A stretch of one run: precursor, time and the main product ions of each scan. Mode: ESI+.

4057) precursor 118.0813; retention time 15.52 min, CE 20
118.0863[100.0]

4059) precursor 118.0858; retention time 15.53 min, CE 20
118.0858[100.0]

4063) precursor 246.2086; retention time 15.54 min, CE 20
70.0657[21.6]  88.0757[23.8]  246.2051[100.0]

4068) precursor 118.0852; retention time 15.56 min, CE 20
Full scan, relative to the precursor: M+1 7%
118.0857[100.0]

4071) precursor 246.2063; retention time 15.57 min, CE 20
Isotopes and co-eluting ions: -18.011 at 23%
246.2062[100.0]

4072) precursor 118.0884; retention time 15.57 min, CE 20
118.0856[100.0]

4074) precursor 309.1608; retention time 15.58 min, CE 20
84.0807[100.0]  273.1443[82.6]

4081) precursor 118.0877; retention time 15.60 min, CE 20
118.0860[100.0]

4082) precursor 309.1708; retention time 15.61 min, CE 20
84.0811[100.0]  128.0699[68.5]  273.1443[46.4]  291.1551[65.9]  309.1665[99.3]

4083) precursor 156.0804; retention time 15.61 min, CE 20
83.0601[21.4]  98.9754[25.9]  110.0715[100.0]

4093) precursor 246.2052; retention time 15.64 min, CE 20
246.2058[100.0]

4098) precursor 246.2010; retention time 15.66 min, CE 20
88.0756[100.0]

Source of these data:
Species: Homo sapiens
Acquired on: Bruker Impact II QqTOF
Preparation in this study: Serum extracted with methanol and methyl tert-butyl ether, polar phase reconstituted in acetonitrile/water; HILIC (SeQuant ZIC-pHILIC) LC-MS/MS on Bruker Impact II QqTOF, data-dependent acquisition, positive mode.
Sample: material: serum; method: HILIC; SeQuant ZIC-pHILIC Column; Bruker Impact II QqTOF; clinical group: compensated NAFLD-related cirrhosis; chromatography: HILIC; SeQuant ZIC-pHILIC Column
Dataset: Cirrhosis-related metabolomics study
Repository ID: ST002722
